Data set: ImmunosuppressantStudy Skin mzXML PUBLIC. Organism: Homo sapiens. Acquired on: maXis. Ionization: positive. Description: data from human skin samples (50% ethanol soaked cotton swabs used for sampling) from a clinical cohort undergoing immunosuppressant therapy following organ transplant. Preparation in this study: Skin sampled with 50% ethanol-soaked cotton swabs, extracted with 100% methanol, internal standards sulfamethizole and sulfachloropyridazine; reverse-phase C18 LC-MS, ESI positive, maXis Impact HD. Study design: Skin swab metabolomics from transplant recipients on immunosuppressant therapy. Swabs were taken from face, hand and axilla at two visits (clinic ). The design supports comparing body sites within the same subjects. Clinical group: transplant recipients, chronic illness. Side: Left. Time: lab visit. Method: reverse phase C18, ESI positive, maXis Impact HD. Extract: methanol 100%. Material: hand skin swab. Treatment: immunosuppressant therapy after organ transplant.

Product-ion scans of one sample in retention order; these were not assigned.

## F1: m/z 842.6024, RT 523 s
87.0458 41
99.0824 31
115.0763 21
117.0921 89
118.0958 19
157.1260 30
175.1326 50
186.1260 25
231.1555 26
233.1749 77
291.2184 38
331.2145 20
371.2410 21
387.2351 19
389.2505 60
390.2516 20
447.2910 100
448.2946 24
505.3331 59
563.3772 59
621.4189 43
622.4266 22
679.4596 52
680.4695 23
737.5015 29
738.5049 22
795.5432 33
796.5566 47

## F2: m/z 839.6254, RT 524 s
99.0816 20
115.0765 24
117.0921 100
118.0970 18
157.1223 47
159.1383 16
175.1333 59
215.1638 16
227.2010 24
233.1745 46
291.2141 19
331.2109 16
332.2479 14
371.2395 14
389.2537 53
390.2619 14
447.2939 41
448.3020 14
483.3504 15
505.3312 42
563.3777 54
564.3802 19
621.4175 38
679.4572 32
680.4603 16
737.5042 24
795.5448 20
796.5447 18

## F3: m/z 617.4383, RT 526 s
97.1068 3
101.0948 3
105.0717 3
126.1045 3
135.0878 3
145.1014 3
149.0954 4
163.1081 3
185.1038 3
191.1344 3
235.0960 3
265.1603 5
277.1807 5
287.9509 4
331.1533 5
333.1688 21
334.1719 6
335.1776 8
337.2707 5
359.2215 4
361.1974 3
361.2443 3
363.2139 6
380.2418 3
411.3588 4
557.4929 4
615.4277 5
617.4374 100

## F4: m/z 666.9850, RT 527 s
115.1120 7
117.0908 5
121.1043 5
141.0919 5
173.1564 20
175.1368 8
184.0762 4
187.1085 5
227.2059 6
231.1938 7
233.1784 6
277.1749 5
283.2630 8
295.1568 5
309.2775 71
310.2818 13
311.2196 4
311.2937 100
312.2977 20
313.2975 4
314.2119 5
359.2210 6
371.2418 5
414.2652 4
503.3539 4
663.4756 6
664.4853 7
664.6204 7

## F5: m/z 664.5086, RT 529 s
115.1130 22
117.0922 13
151.1138 4
173.1537 53
174.1572 5
175.1290 9
199.1679 6
231.1944 11
233.1754 9
283.2661 7
309.2790 64
310.2810 14
311.2922 100
312.2981 11
313.1982 6
313.3061 6
378.2301 6
379.2130 5
427.2953 5
429.2809 4
485.3474 6
495.2652 7
503.3538 5
561.3842 6
601.4197 6
621.4182 6
661.4665 11
662.4656 14

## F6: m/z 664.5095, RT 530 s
115.0769 6
115.1134 18
117.0913 19
157.1261 7
173.1537 58
174.1572 13
175.1355 15
199.1693 12
231.1957 27
233.1749 11
252.1897 7
283.2600 7
309.2433 9
309.2785 100
310.2825 24
311.2226 9
311.2945 95
312.2968 23
369.2604 9
387.2707 7
429.2814 10
503.3545 7
543.3823 7
601.4306 9
621.4101 6
661.4652 14
662.4710 18
664.5149 7

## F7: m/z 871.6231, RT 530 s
115.0749 32
117.0917 89
157.1221 34
159.1404 27
175.1334 100
233.1741 97
255.1569 25
291.2156 55
313.1991 35
331.2101 22
371.2430 30
389.2495 40
390.2493 24
445.2783 23
447.2916 55
448.2940 22
505.3330 28
545.3451 23
563.3776 64
564.3832 22
621.4173 40
679.4515 37
680.4647 22
737.4991 33
795.5425 46
796.5444 27
853.5858 29
854.5865 32

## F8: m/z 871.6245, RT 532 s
115.0766 24
117.0923 87
157.1231 39
175.1337 100
186.1218 28
215.1622 26
233.1768 79
234.1777 24
291.2163 23
313.1958 24
331.2112 26
371.2411 27
389.2492 41
429.2785 31
447.2965 51
505.3357 44
563.3751 47
621.4197 56
679.4611 48
680.4676 31
737.5026 80
738.5097 33
795.5419 48
796.5512 24
853.5845 38
869.5693 22
869.6102 38
871.6230 57

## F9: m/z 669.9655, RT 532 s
97.1036 5
99.0443 5
111.0832 5
115.1099 5
171.1368 4
173.1533 12
231.1944 7
232.1986 5
283.2607 5
309.2805 4
310.2815 6
311.2611 4
311.2933 8
312.2976 6
313.3092 4
317.1745 5
359.2218 7
361.2346 6
377.2351 4
387.1659 5
387.2151 5
417.2242 11
429.2853 6
467.3810 4
563.3811 4
667.4415 5
668.4565 5
669.9650 100

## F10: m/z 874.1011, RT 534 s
117.0925 17
157.1257 6
175.1349 7
233.1758 18
291.2160 9
313.1968 10
331.2133 8
389.2478 15
390.2569 6
447.2909 25
505.3355 18
561.3613 7
563.3738 17
621.4161 21
622.4207 12
677.4357 6
679.4568 25
680.4635 8
737.4972 19
738.5002 13
795.5442 14
796.5444 5
853.5809 10
854.5875 6
871.5944 8
871.6307 6
872.5888 8
874.1039 100

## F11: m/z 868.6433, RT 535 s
99.0797 21
115.0770 27
117.0917 100
133.0929 19
157.1215 35
175.1338 75
233.1732 32
291.2191 42
387.2347 15
389.2502 40
425.3148 17
447.2898 52
487.3268 20
505.3354 58
506.3392 21
543.3544 18
561.3663 17
563.3743 44
621.4166 26
622.4255 31
679.4601 26
680.4594 19
737.4967 35
738.5104 26
795.5394 28
853.5804 40
865.5302 22
865.5836 26

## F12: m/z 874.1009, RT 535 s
99.0813 10
115.0792 6
175.1342 10
186.1222 6
233.1739 9
313.2016 9
331.2084 6
371.2389 7
389.2494 24
390.2528 7
447.2916 26
448.3005 7
487.3226 7
505.3365 21
506.3377 7
563.3781 12
564.3768 13
621.4160 16
622.4202 9
679.4564 18
737.5024 18
795.5382 11
797.5531 6
853.5816 7
871.5627 6
871.6211 13
872.5933 10
874.0997 100

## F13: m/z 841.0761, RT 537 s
87.0461 100
99.0795 29
117.0878 43
163.0748 44
203.1267 68
207.1065 29
215.1631 30
227.1938 27
228.1403 27
229.1189 50
229.1461 47
233.1138 35
233.1767 29
235.1309 27
291.2159 37
319.2132 53
399.2366 29
411.2488 30
417.2457 51
429.2987 31
475.2929 47
479.3283 32
531.3231 35
533.3230 28
586.3432 36
837.5430 29
839.3307 31
839.5753 31

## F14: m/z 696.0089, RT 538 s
97.1033 15
115.0755 14
115.1131 38
117.0912 31
167.1076 12
173.1553 100
175.1335 25
231.1954 37
233.1733 32
251.1873 12
309.2835 18
311.2143 19
311.2991 10
313.2012 11
347.2772 13
349.2549 18
359.2163 16
369.2597 13
371.2412 27
387.2748 22
429.2758 13
485.3400 14
487.3240 13
531.3626 10
543.3900 16
545.3627 11
561.3903 12
619.4426 17

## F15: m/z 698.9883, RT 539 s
115.1134 6
117.0926 4
124.0868 2
153.0902 3
167.1044 3
173.1554 18
197.1248 2
231.1935 4
233.1724 2
255.1594 4
261.1438 2
311.2237 2
371.2402 3
387.2717 2
416.2664 2
417.2242 5
418.2402 2
429.2780 2
446.3143 2
447.2919 2
487.3245 4
543.3893 2
659.4633 2
679.4618 3
697.3246 3
697.4793 4
698.9875 100

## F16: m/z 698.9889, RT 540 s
109.1046 3
115.1119 4
117.0907 3
173.1554 12
174.1592 5
223.1289 2
231.1948 5
232.1983 3
249.2119 2
311.2238 3
359.2211 3
369.2600 3
371.2411 4
387.2684 3
417.2238 8
429.2790 4
430.2890 3
445.3105 3
447.2913 3
485.3498 3
487.3215 2
488.3211 4
503.3611 3
505.3376 3
543.3959 3
545.3695 3
660.4689 2
698.9899 100

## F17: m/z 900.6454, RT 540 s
87.0457 25
115.0740 16
117.0923 94
157.1245 26
175.1338 96
199.1697 23
233.1741 100
234.1777 28
261.1476 21
291.2152 62
331.2115 19
368.4260 18
389.2525 37
447.2936 47
505.3359 55
563.3765 46
564.3736 34
587.3671 17
621.4208 33
677.4377 22
679.4619 51
737.4990 41
738.5114 17
795.5521 34
853.5892 18
897.6721 24
898.6013 23
900.6347 34

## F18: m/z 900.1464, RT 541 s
99.0818 24
115.0767 23
117.0924 83
118.0934 22
157.1237 66
175.1344 100
193.1457 19
197.1196 17
233.1746 88
291.2182 37
313.2002 31
349.2563 23
371.2417 19
389.2546 45
390.2610 18
447.2951 51
448.2953 21
505.3346 57
545.3780 24
563.3782 57
621.4189 39
679.4612 36
680.4652 20
737.5041 40
738.5054 31
795.5472 43
796.5613 20
897.6589 18

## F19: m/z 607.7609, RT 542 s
117.0913 18
157.1259 15
175.1350 22
176.1364 15
233.1718 19
253.2147 13
255.2320 85
283.2644 100
284.2708 20
309.2818 29
311.2940 14
312.2917 13
313.2012 14
331.2100 20
371.2399 15
380.2489 16
389.2496 45
438.2884 20
447.2955 72
448.3051 14
505.3367 49
506.3399 21
545.3703 17
563.3781 46
604.6035 26
605.4341 22
605.4687 17
605.6224 16

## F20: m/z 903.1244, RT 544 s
115.0769 7
117.0907 7
175.1341 12
233.1734 14
291.2171 8
331.2107 10
371.2448 6
389.2490 11
390.2541 7
429.2837 5
447.2947 16
448.2986 9
505.3359 10
506.3343 5
562.3804 5
563.3758 21
564.3773 9
621.4197 14
622.4291 6
679.4578 16
680.4574 9
737.4990 11
738.4995 8
795.5399 12
853.5868 10
900.6768 6
901.6182 10
903.1239 100

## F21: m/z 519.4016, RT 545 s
81.0693 2
95.0840 3
124.0865 2
129.0578 2
133.1003 2
137.0880 2
139.0771 2
151.1139 2
195.1140 3
203.1875 2
263.1620 100
264.1647 21
265.1728 4
270.3149 16
296.3278 3
298.3466 7
449.2445 3
516.4800 2
516.5409 6
517.3656 3
517.5444 4
519.4000 20

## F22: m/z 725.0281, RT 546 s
115.0724 8
115.1132 24
117.0914 32
135.0987 10
151.1131 11
173.1534 100
175.1322 17
183.1059 9
231.1946 17
233.1747 29
243.1858 8
255.1533 8
262.2543 9
283.2661 11
289.2352 9
291.2222 12
295.8994 8
311.2191 8
313.2063 11
369.2633 10
371.2359 14
389.2556 8
429.2835 20
430.2888 9
445.3009 11
473.2876 10
487.3235 15
546.3716 12

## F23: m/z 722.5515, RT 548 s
115.1138 14
117.0914 24
135.1181 8
157.1248 10
173.1540 100
175.1321 16
183.1116 9
189.1466 8
214.1562 10
217.1827 9
231.1960 28
233.1770 23
283.2626 24
311.2197 15
313.1947 8
319.1918 8
347.2805 13
371.2375 13
429.2924 18
445.3073 8
485.3469 11
487.3248 9
503.3630 10
603.4064 9
621.4209 12
656.4893 8
719.5116 20
720.5309 11

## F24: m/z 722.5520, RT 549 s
99.0796 8
115.0749 9
115.1137 52
117.0902 32
173.1540 100
174.1592 25
175.1345 22
231.1964 40
233.1761 42
283.2620 12
289.2363 18
291.2185 12
308.2559 8
369.2658 9
371.2400 21
387.2760 18
405.3258 8
427.3017 11
429.2779 26
430.2871 9
445.3163 12
447.2996 14
487.3254 18
619.4331 8
677.4581 11
719.5271 11
720.5380 20
722.5556 13

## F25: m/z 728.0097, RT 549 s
87.0447 4
115.1137 6
117.0744 3
173.1556 15
231.1938 5
237.1096 3
311.2161 4
347.2811 3
369.2656 3
372.2426 4
387.2715 2
389.2401 3
417.2218 5
419.2433 3
427.3025 4
429.2796 6
430.2881 3
445.3109 3
447.2986 3
469.2910 3
470.2918 3
473.2898 2
485.3383 3
487.3227 5
543.3840 2
717.5276 3
725.5970 6
728.0099 100

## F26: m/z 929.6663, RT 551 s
115.0771 27
117.0916 51
157.1215 33
175.1356 68
186.1249 27
207.1009 15
233.1740 100
291.2173 53
309.2245 22
331.2097 17
389.2501 35
390.2564 22
447.2960 41
505.3350 48
563.3796 46
564.3802 33
621.4196 59
622.4185 19
679.4608 44
680.4624 19
737.5021 34
738.5120 31
795.5453 24
796.5507 30
853.5787 33
911.6339 25
927.6501 25
929.6677 80

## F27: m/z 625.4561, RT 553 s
115.0766 26
117.0926 38
175.1350 53
211.0957 26
233.1780 27
255.1597 18
269.2399 19
283.2654 39
313.2035 21
331.2106 21
371.2391 27
380.2444 30
389.2502 77
409.2699 46
429.2840 24
447.2925 63
448.2976 17
467.3095 18
505.3403 59
545.3662 19
563.3743 50
564.3772 31
621.4186 57
622.0276 100
622.4235 20
623.0272 19
623.4410 27
623.4734 18

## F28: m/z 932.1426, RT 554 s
115.0771 7
117.0925 7
157.1225 12
186.1266 5
215.1489 6
233.1763 16
291.2159 9
313.1979 9
389.2489 21
447.2910 15
505.3357 25
506.3329 5
563.3726 13
564.3777 14
621.4219 14
622.4218 7
679.4586 15
680.4614 8
681.4647 5
737.5004 15
795.5474 8
796.5419 10
853.5864 9
854.5948 9
911.6194 7
929.6613 13
929.7625 7
932.1439 100

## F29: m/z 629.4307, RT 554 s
117.0943 15
175.1335 18
233.1742 16
283.2659 12
313.1959 13
315.1598 17
317.1746 22
331.2107 20
345.2067 13
351.2216 12
361.2336 13
371.2383 18
373.2384 13
380.2489 12
389.2553 29
390.2539 14
400.2617 15
409.7657 13
447.2926 28
467.3048 15
505.3362 19
506.3277 13
525.3497 21
563.3788 31
621.4186 42
622.4116 15
627.5328 13
629.4282 100

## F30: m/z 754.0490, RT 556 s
101.0768 14
115.0753 22
115.1135 58
116.1168 20
117.0920 34
127.0791 14
149.0986 20
155.1107 15
173.1527 100
174.1581 19
175.1339 26
197.1191 14
214.1525 24
227.2013 99
231.1948 31
233.1729 21
241.2203 15
262.1950 15
289.2402 27
311.2211 15
313.6934 14
317.1721 18
351.1712 20
369.2578 23
387.2732 13
429.2768 22
504.3416 14
751.6011 38

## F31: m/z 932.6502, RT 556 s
99.0800 17
117.0932 28
175.1319 16
233.1750 18
313.1960 13
389.2474 23
447.2952 26
505.3391 40
506.3369 16
545.3742 16
563.3734 24
619.4007 14
621.4188 33
679.4573 30
680.4581 16
737.4998 23
738.5009 16
795.5402 22
796.5432 16
912.6229 14
929.6564 26
929.7576 20
929.9568 13
930.6351 23
930.6510 25
930.7641 17
931.1339 41
932.6447 100

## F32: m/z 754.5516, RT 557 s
87.0447 8
115.1137 31
117.0910 12
159.1382 8
173.1552 100
174.1587 9
175.1315 14
185.1357 13
214.1546 10
227.2012 20
231.1965 20
232.1960 8
243.1796 8
255.2301 9
289.2355 8
311.2173 10
369.2661 12
371.2418 10
427.3047 11
429.2842 8
445.2884 8
473.2840 9
543.3820 8
545.3654 8
561.3969 10
679.4513 9
751.5884 9
752.6083 10

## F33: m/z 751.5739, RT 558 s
87.0428 15
115.0770 11
115.1130 78
116.1186 14
117.0919 39
157.1205 11
173.1551 100
175.1344 19
181.1264 11
227.2018 50
231.1946 29
233.1757 18
234.1772 11
249.2038 11
289.2389 12
311.2963 14
347.2745 12
369.2629 20
371.2401 17
429.2776 21
447.2891 13
465.3426 11
471.2999 12
503.3517 12
543.3930 11
737.5040 13
748.5040 17
749.5646 21

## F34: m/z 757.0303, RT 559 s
115.1139 3
116.1161 3
117.0905 8
157.1280 3
173.1549 17
174.1608 3
175.1351 3
185.1349 2
191.0714 2
231.1962 7
255.1572 3
269.2434 4
272.2066 2
313.2015 3
369.2599 3
370.2671 3
373.2385 2
385.2487 3
387.2712 2
429.2787 4
431.2649 2
446.3278 2
487.3262 3
503.3491 2
602.4337 2
717.4995 2
757.0297 100

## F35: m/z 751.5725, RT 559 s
115.1130 51
117.0922 40
173.1543 100
174.1571 19
175.1337 22
214.1592 17
227.2004 26
228.2002 14
231.1595 11
231.1959 38
233.1781 27
241.2150 20
255.1558 13
289.2376 21
291.2213 11
311.2241 12
313.2038 10
369.2645 17
371.2385 26
427.2989 12
430.2892 10
471.2674 10
487.3200 12
505.3309 11
561.3921 12
747.5507 11
748.4987 11
749.5574 16

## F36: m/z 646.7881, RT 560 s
117.0922 54
167.1052 27
175.1353 42
186.1296 32
233.1750 46
255.1593 30
283.2651 64
284.2724 35
295.2645 34
309.2756 46
313.1985 51
331.2129 27
342.2209 26
363.2124 58
389.2531 61
445.2806 28
447.2926 100
467.3105 41
505.3317 54
506.3333 27
545.3612 27
553.3682 30
554.3748 27
563.3837 58
583.3708 27
612.4194 35
621.4146 34
644.4854 40

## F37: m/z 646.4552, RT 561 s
117.0914 53
175.1352 31
185.1554 21
233.1758 20
291.2166 22
295.2673 21
313.1948 44
351.2249 32
361.1999 25
371.2403 55
380.2489 51
387.2316 21
389.2118 21
389.2493 67
390.2504 26
409.2700 21
409.7623 22
429.2818 20
438.2824 40
447.2948 100
467.8091 24
487.3189 30
505.3352 59
563.3795 51
564.3760 29
583.4042 29
621.4205 77
622.4219 41

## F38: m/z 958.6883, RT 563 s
87.0460 28
99.0827 42
115.0768 35
117.0927 84
157.1223 33
175.1329 100
186.1231 22
233.1768 50
244.1660 20
291.2168 32
331.2103 20
389.2515 28
447.2953 46
505.3372 51
506.3435 22
563.3779 39
564.3840 43
621.4185 72
622.4241 24
679.4542 44
680.4650 32
737.5010 61
738.5037 26
795.5428 55
853.5846 57
854.5786 21
911.6263 31
958.6846 35

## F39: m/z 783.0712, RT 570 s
101.0947 18
115.1131 88
117.0925 41
123.0393 15
173.1538 100
174.1573 19
186.1290 13
231.1960 70
232.1985 15
233.1753 41
249.2100 20
289.2433 14
291.2106 16
292.2198 15
309.2261 16
311.2208 17
313.2012 18
369.2638 16
371.2357 17
387.2714 18
390.2630 16
429.2830 20
503.3493 17
601.4213 18
621.4203 18
719.5243 15
780.9903 14
781.5660 17

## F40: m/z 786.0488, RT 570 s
115.1119 8
117.0959 5
166.0997 3
173.1535 15
177.1186 3
231.1926 7
233.1744 3
255.1199 3
261.1155 3
313.1949 4
371.2461 3
387.2357 3
418.2425 3
427.2900 3
428.2965 3
430.2884 3
445.3075 3
446.3194 3
485.2892 3
527.3387 3
543.4008 3
601.4413 3
602.4410 3
735.5005 4
764.5682 3
783.2254 3
783.5447 4
786.0502 100

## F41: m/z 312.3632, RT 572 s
108.0875 3
120.0973 4
132.0887 4
183.0638 3
213.1083 3
310.3470 3
312.3624 100

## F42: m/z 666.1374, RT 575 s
175.1352 5
281.2482 6
283.2636 45
284.2683 11
297.2799 2
309.2795 100
310.2451 3
310.2825 29
311.2957 43
312.2996 8
313.1965 3
331.2095 5
380.2538 2
389.2520 4
390.2566 3
409.2675 3
438.7875 3
447.2941 10
467.3137 2
467.8100 4
505.3372 7
563.3737 3
564.3848 3
621.4208 7
662.6049 8
663.5592 4
663.6108 6
664.6176 10

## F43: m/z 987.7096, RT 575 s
87.0454 29
99.0853 33
115.0757 31
117.0913 87
157.1223 28
175.1329 100
233.1754 68
291.2180 24
389.2528 26
447.2945 44
487.3312 25
505.3384 50
563.3753 40
564.3849 30
621.4229 74
679.4634 57
737.5085 60
738.5057 24
795.5426 78
796.5444 22
853.5881 74
855.6093 20
911.6157 42
912.6265 38
984.7254 22
985.6945 26
986.1830 29
987.7028 77

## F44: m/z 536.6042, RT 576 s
111.1210 1
123.1147 2
139.1430 1
177.0703 1
178.0946 2
181.0889 1
197.1220 1
239.2386 3
267.2679 10
268.2735 3
270.3152 3
282.2784 1
283.2809 2
283.3258 1
284.2686 2
284.2990 2
284.3312 5
285.3315 2
298.3496 6
299.3499 2
305.1049 2
319.1505 2
321.1764 1
487.1609 1
533.5835 3
534.4031 1
534.5953 20
536.6094 100

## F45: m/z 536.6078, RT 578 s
57.9355 2
87.9788 2
89.0618 2
96.0886 2
109.1002 2
137.1276 2
163.9025 2
213.2209 2
239.2344 6
255.0056 2
256.3016 2
267.2671 7
268.2718 3
270.3132 5
271.3188 2
282.3123 3
284.3314 7
285.3383 3
286.3335 3
298.3454 10
312.2700 2
312.3268 2
357.8678 2
406.9454 2
479.2982 2
520.5680 2
534.5957 36
536.6082 100

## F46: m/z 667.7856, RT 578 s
117.0914 8
244.1680 5
281.2455 10
283.2632 96
284.2663 23
309.2785 100
310.2818 38
311.2938 96
312.2977 28
313.2982 5
331.2043 6
387.2362 5
389.2511 6
409.2653 7
438.2899 8
439.2881 5
447.2927 17
467.3074 7
496.8277 5
505.3382 10
525.3514 7
563.3735 7
574.3860 5
610.5785 6
621.4255 7
664.6157 13
665.6220 5
667.7874 44

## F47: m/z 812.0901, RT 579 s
115.1118 24
116.0959 12
117.0916 34
118.0935 16
157.1316 14
173.1537 100
174.1566 17
175.1319 14
185.1382 12
231.1964 44
233.1749 41
283.2581 14
291.2141 15
311.2937 12
369.2606 23
371.2405 31
388.2791 13
422.3441 13
427.3056 13
445.3120 14
447.2992 13
487.3242 21
488.3288 14
505.3412 18
561.3878 13
621.4142 14
717.5158 17
718.5116 14

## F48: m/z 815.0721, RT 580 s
115.1126 5
117.0912 4
125.0934 4
150.0630 4
173.1566 20
174.1602 6
214.1523 12
231.1949 14
243.1762 4
270.2438 5
283.2617 5
285.2057 4
311.2181 4
350.2014 5
366.7484 5
369.2656 9
387.2686 10
491.3227 4
524.3534 4
563.3829 4
618.4157 5
621.4204 4
665.4592 5
669.9398 4
717.5118 5
811.5507 4
813.5287 5
815.0692 100

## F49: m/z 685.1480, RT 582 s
99.0826 14
115.0770 16
117.0924 10
175.1336 12
186.1240 17
233.1766 9
283.2645 16
297.2804 9
298.2893 11
309.2816 10
311.2910 12
359.2069 9
389.2537 16
400.2592 13
409.2649 9
431.2754 13
438.2896 9
438.7888 10
447.2894 32
495.8229 12
496.3285 9
505.3331 15
524.3367 11
525.3387 12
563.3735 18
621.4187 20
679.4608 15
683.5417 100

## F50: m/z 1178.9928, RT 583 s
89.0613 24
103.0237 11
115.0773 11
119.0538 36
133.0874 75
145.0675 19
147.0491 42
148.0526 9
159.1034 19
163.0796 29
165.0574 14
167.0568 18
175.0980 15
177.1134 68
189.0950 36
207.1053 100
208.1058 15
225.0438 12
233.1214 14
239.0946 15
251.1325 49
265.1671 10
283.1640 10
313.1661 10
355.0750 21
427.2367 9
513.3109 10
514.3069 10

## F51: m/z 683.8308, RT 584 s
87.0455 71
115.0771 31
117.0949 83
204.1293 31
233.1727 84
256.2412 31
283.2630 65
291.2136 44
297.2813 36
310.2860 32
312.3005 48
389.2531 63
429.2841 44
431.2787 47
438.2911 48
438.7930 41
447.2932 81
467.3122 41
467.8434 34
505.3355 100
525.3506 32
546.3660 35
563.3878 40
564.3835 41
621.4182 74
679.4614 74
680.4746 34
680.6303 36
